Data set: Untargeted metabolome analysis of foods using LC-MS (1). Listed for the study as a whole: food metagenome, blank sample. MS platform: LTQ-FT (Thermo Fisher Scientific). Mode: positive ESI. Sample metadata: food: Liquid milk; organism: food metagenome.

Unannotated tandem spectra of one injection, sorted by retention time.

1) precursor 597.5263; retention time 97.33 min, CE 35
580.278:151 579.423:286 541.109:308 537.438:85 523.557:999 508.125:198 492.065:66 476.905:62 467.325:77 387.318:83 369.375:240 351.301:213 347.121:55 329.082:46 313.328:51 311.342:229 265.212:63 254.943:59

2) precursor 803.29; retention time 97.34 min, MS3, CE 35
785.227:55 759.378:52 738.389:53 699.275:999 697.378:328 652.878:86 551.337:113 533.699:70 523.174:102 477.228:155 463.166:70 433.124:94 373.397:168 357.063:106 353.347:53 329.097:60 311.185:58 269.168:127

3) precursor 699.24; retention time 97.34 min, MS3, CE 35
611.478:203 595.300:999 551.365:72 507.205:525 489.114:66 447.020:160 445.592:100 417.121:61 383.312:198 373.022:323 339.347:104 313.296:407 309.164:60 295.318:79 271.251:223 264.896:63 225.541:137 221.256:217

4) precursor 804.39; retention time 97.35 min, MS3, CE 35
786.049:77 708.258:119 700.338:999 699.219:206 611.947:50 523.505:254 513.118:72 478.267:445 477.608:54 375.597:279 374.055:50 373.331:126 357.339:175 347.166:99 308.876:303 264.251:174

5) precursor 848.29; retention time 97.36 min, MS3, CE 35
821.487:386 768.947:999

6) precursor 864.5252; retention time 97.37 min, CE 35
847.379:999 743.251:535 699.317:68 639.267:61 520.980:56 477.379:94 329.274:71 311.260:44

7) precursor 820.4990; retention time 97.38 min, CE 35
804.403:999 803.233:547 700.316:584 699.247:376 656.372:41 611.379:100 596.295:48 477.164:50 329.244:73

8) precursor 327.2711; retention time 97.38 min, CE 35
310.231:999 279.192:40 250.276:41 214.194:50

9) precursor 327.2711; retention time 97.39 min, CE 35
311.295:999 255.166:453 253.061:53 237.249:603 219.220:214 215.243:42

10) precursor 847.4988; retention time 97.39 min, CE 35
830.239:92 829.419:116 808.943:142 808.109:73 803.398:152 743.248:999 715.376:108 699.406:93 655.277:210 639.331:203 567.182:187 507.226:64 505.171:61 477.341:333 462.879:84 419.249:252 399.239:61 329.119:270

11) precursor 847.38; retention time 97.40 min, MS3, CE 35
759.344:294 743.261:999 699.439:163 639.332:490 627.295:95 560.656:112 547.460:76 479.388:423 477.195:119 427.168:77 384.955:53 373.501:59 357.502:115 329.014:80 325.025:129 253.339:54

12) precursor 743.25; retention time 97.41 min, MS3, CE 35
725.319:105 699.355:264 639.479:999 638.877:92 637.296:82 622.343:175 595.202:82 551.462:96 532.987:144 445.394:112 373.314:357 353.088:96 313.345:130 308.985:63 282.971:106 269.195:86 250.983:136 221.294:295

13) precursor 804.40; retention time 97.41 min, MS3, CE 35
741.648:133 716.145:73 700.271:999 699.250:706 698.048:120 612.418:148 596.305:130 567.011:101 522.038:82 492.069:76 487.310:85 477.859:260 464.088:134 397.223:73 356.592:51 330.437:43 314.290:59

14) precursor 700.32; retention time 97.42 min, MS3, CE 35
656.406:413 655.202:236 612.090:281 596.186:477 595.357:970 594.582:129 583.436:229 508.187:158 428.455:263 425.759:257 411.978:246 374.377:999 315.373:129 308.892:182 298.174:167 266.234:270 249.101:124 225.337:260

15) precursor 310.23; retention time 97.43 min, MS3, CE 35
300.130:108 292.282:999 282.292:952 280.967:210 268.065:526 254.354:88 242.128:176 240.153:113 228.261:233 205.068:117 198.283:96 172.211:78 151.152:181 142.763:95 141.019:185 130.075:298 127.000:132 124.203:117

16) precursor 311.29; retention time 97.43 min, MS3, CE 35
294.265:640 293.158:440 283.339:999 268.899:249 254.919:578 241.144:377 236.951:151 228.395:877 217.105:272 170.940:655 159.250:98 149.220:92 140.974:87 109.154:239

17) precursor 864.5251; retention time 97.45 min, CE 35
847.370:999 743.295:563 655.149:40 639.258:58 551.247:41 521.084:47 477.224:83 373.413:47 329.341:54

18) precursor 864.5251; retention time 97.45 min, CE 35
848.409:999 847.358:938 803.042:125 744.328:585 743.168:821 652.996:40 639.729:62 593.392:60 567.239:51 478.260:73 477.312:55 469.279:41 329.126:165

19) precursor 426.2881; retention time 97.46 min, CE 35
407.886:999 390.708:301 385.228:109 384.275:177 381.114:84 380.202:106 378.246:68 377.389:170 341.990:89 334.209:95 332.301:58 320.154:143 314.115:84 299.121:87 280.871:461 227.235:81 191.062:89 177.208:73

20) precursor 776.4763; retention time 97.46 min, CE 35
759.330:999 655.291:561 551.361:77 477.283:65

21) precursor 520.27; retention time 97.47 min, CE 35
489.075:999 383.251:46 369.053:89

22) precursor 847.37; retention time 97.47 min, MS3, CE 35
803.365:216 743.390:999 741.372:97 732.198:55 653.196:49 639.611:113 549.320:70 533.574:71 459.427:88 416.911:75 415.512:53 401.414:58 373.353:65 371.587:62 328.971:55 327.048:46 251.174:89

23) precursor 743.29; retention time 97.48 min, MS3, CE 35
699.548:309 639.466:999 551.170:236 523.036:463 507.357:245 430.350:112 419.541:221 403.554:221 373.439:114 353.174:333 313.506:650 311.470:255 295.442:322 241.192:279 223.293:266

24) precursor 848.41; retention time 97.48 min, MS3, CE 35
744.259:999 742.942:201 656.262:117 523.322:284 478.166:107 477.169:134 440.975:136 357.393:75 353.220:152 329.375:416 265.089:285 234.280:50

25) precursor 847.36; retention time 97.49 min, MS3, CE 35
829.050:278 759.627:473 743.206:999 699.449:520 655.444:264 611.386:176 520.844:582 477.345:262 463.158:258 458.952:761 403.107:281 307.404:279 295.138:214 251.452:730

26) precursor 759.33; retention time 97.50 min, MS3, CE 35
705.291:103 655.516:716 654.862:999 611.444:273 551.397:490 549.262:282 523.032:67 507.389:201 373.036:111 329.259:679 269.242:380 234.723:45

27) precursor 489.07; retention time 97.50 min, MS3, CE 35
471.128:239 383.415:500 369.304:599 351.478:197 293.194:999 264.945:263 229.311:432 208.969:296 197.151:889 171.030:273 156.977:93

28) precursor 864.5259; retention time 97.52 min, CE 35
847.390:999 743.249:710 639.322:55 477.298:59 329.322:82

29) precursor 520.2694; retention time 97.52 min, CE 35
489.113:999 369.095:77 293.095:51

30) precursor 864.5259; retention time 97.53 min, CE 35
848.343:562 847.345:999 759.223:48 744.380:335 743.246:656 521.083:57 477.209:65 329.272:71

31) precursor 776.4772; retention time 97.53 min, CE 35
759.200:999 655.365:614 551.243:64 477.277:51 329.269:45

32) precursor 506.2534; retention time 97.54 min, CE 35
489.156:999 488.111:115 456.221:42

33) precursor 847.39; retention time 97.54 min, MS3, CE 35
743.453:999 725.978:88 699.325:432 463.645:230 417.138:176 373.050:259 309.074:100

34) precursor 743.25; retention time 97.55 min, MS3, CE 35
655.042:968 639.669:170 639.023:831 592.534:226 567.641:169 551.120:272 417.402:149 401.580:305 397.033:318 374.964:393 373.348:999 358.953:135 356.871:161 311.107:134 308.937:330 283.317:220 271.273:535 251.152:260

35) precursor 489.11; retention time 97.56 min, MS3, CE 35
471.115:57 383.287:999 377.408:84 369.209:671 365.085:53 293.184:482 265.257:118 263.143:165 246.893:125 233.008:91 229.123:330 225.178:52 209.180:62 207.299:209 202.945:364 163.045:95 157.264:83 141.967:67

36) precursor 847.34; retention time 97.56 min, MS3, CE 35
803.364:485 749.197:185 743.189:999 699.478:617 660.485:500 655.278:129 595.646:171 548.985:271 523.205:753 514.309:348 510.700:630 463.226:672 461.019:200 373.264:235 357.314:129 353.103:465 327.422:200 267.515:235

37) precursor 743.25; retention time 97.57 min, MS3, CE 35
725.072:279 639.239:999 611.368:150 549.010:222 523.311:285 489.220:525 418.816:287 417.119:220 268.986:334 249.223:425

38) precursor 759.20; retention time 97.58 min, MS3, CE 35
655.947:63 655.291:999 627.230:41 567.340:43 551.334:127 523.194:61 479.540:65 477.205:43 329.005:69

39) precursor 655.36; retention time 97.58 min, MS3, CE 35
611.181:329 567.143:136 551.302:999 549.061:47 507.082:123 462.839:89 447.423:116 419.415:113 403.259:67 373.203:344 357.116:52 329.223:83 311.297:171 271.342:60 269.088:100 225.158:152 208.999:54 207.778:44

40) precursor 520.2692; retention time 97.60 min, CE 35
489.116:999 383.197:42 369.149:67

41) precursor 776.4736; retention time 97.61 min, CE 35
759.236:999 655.350:637 551.283:57 477.230:45

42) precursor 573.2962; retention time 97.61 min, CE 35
555.693:284 537.700:52 523.099:56 509.393:109 489.168:999 391.140:76 369.232:86

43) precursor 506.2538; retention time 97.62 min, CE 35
489.069:999 488.239:153

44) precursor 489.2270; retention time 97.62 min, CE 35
471.511:53 470.816:79 469.987:53 383.203:999 369.143:667 365.264:48 293.126:663 265.123:264 263.003:44 247.122:240 232.975:119 230.961:58 229.064:411 209.231:158 207.089:211 193.808:46 165.147:48 156.976:69

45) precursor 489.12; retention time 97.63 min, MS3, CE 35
471.263:65 383.232:999 369.161:579 293.056:862 265.127:90 247.187:72 233.050:60 229.073:291 214.993:140 209.377:42 208.603:45 207.215:206 203.086:47 191.107:51 185.013:168 183.374:52 173.105:62

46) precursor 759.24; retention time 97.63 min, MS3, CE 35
741.026:63 655.199:999 653.408:48 611.494:106 567.259:104 507.251:76 373.341:44

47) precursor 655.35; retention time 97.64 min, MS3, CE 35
637.159:147 567.371:43 551.262:999 447.405:72 374.978:81 373.412:732 359.086:186 313.397:48 295.138:59 271.188:43 269.202:127 264.786:136 235.276:96

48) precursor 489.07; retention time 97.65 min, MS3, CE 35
477.400:162 388.190:430 383.267:223 368.767:999 293.177:539 263.485:90 262.219:188 232.874:177 229.074:561 209.099:313 207.110:258 157.215:331 151.233:365

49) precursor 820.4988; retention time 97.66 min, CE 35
803.304:999 699.297:662 655.375:46 595.241:74

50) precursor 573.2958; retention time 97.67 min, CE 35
555.413:42 523.557:45 511.262:47 496.949:73 495.458:48 489.144:999 383.175:71 335.680:74

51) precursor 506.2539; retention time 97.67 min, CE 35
489.054:999 383.503:49 210.971:42

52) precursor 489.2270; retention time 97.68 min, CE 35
383.189:999 369.123:791 320.061:50 293.053:184 262.963:81 233.227:82 229.071:462 209.134:200 207.253:69 202.896:209 190.971:68 187.039:41 184.793:64 170.920:43 153.110:80

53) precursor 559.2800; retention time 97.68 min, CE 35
554.751:174 527.561:41 489.810:54 489.087:999 449.328:92 416.065:46 383.028:180 377.407:61 293.128:89

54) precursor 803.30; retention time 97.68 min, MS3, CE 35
785.389:137 759.497:58 715.256:59 699.267:999 595.020:42 477.116:274 419.136:55 373.548:166 329.532:54 295.302:89

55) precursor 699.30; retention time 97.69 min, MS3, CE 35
681.290:77 655.273:294 595.335:999 551.608:47 507.304:144 504.497:217 444.939:85 389.395:47 373.266:182 339.198:155 323.140:59 313.360:189 311.415:135 269.328:147 251.167:130 249.429:56 225.349:122 217.161:55

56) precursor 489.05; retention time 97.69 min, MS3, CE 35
383.036:683 369.212:391 353.117:199 306.219:74 292.960:999 279.126:278 268.137:101 265.129:367 249.137:68 247.035:727 228.992:305 209.054:175 207.156:365 172.691:94

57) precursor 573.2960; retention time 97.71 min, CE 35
556.289:44 534.317:86 518.458:63 512.383:40 489.307:999 488.554:185 387.972:133 369.206:70

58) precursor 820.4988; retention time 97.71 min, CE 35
803.324:999 759.403:41 699.256:812 680.899:123 655.410:80 593.932:61 477.245:49 432.277:58 415.214:63 375.266:139 309.207:48

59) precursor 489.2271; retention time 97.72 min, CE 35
472.104:142 471.316:119 442.998:73 401.003:136 384.933:154 383.216:999 369.309:688 293.152:505 280.952:97 265.011:183 247.199:75 231.045:64 229.105:212 209.136:199 202.870:138 197.040:145 185.232:62 173.055:114

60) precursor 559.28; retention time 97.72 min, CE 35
541.225:150 514.750:65 513.434:49 489.285:999 488.650:376 461.242:50 410.438:141 399.104:58 367.443:67 357.409:91 352.370:56 293.231:87 230.907:40 195.076:47

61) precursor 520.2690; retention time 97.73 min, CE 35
490.071:999 369.874:98

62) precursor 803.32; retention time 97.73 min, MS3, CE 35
699.354:999 611.318:307 595.079:114 551.501:69 504.803:123 477.353:289 386.979:56 373.194:247 359.315:210 311.223:197 251.241:158

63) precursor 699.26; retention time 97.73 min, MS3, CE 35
681.464:164 595.273:999 551.366:251 489.271:87 482.595:49 463.095:242 445.430:302 429.821:96 419.329:92 401.396:579 373.168:79 337.587:145 295.358:91 222.398:110

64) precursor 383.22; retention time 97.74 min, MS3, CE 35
377.341:90 263.152:289 229.112:999 201.250:91 119.097:360

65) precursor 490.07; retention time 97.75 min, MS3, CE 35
384.152:394 383.094:103 317.060:103 264.594:195 234.249:183 229.224:999 189.708:398 167.070:332

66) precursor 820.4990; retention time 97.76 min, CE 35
803.330:999 699.298:683 655.421:40 595.097:46 477.262:53 373.194:43 329.261:45

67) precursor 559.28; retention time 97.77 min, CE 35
541.538:148 540.413:214 521.548:86 502.779:104 489.250:999 457.304:73 429.763:260 383.361:342 379.296:55 207.014:64

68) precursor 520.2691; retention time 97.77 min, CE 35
490.267:999 489.496:108 369.835:50

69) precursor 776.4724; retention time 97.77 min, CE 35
760.251:999 656.283:593 654.736:82

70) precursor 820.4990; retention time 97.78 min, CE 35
804.380:999 803.265:753 700.402:446 699.357:604 596.380:43 595.368:80 567.371:49 477.224:42 329.061:49

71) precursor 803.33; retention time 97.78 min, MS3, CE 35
715.545:108 703.587:151 699.428:321 655.337:198 558.691:398 507.305:146 495.629:999 329.130:262 295.283:185

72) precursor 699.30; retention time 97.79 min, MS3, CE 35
611.455:394 595.187:807 567.201:354 550.798:495 505.439:270 463.133:174 399.369:229 373.143:611 341.009:310 309.180:147 293.241:552 277.401:268 269.039:999 265.242:621 249.096:183

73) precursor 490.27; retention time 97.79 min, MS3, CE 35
472.424:440 384.787:85 384.174:999 383.409:568 370.227:409 369.303:250 368.099:79 293.127:521 290.117:208 264.047:440 262.934:84 247.174:121 234.316:89 231.250:368 230.201:359 208.251:110 203.225:128 188.129:161

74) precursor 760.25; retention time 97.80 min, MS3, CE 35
656.146:999 552.306:178 477.432:86 448.353:53 415.425:53 264.940:52
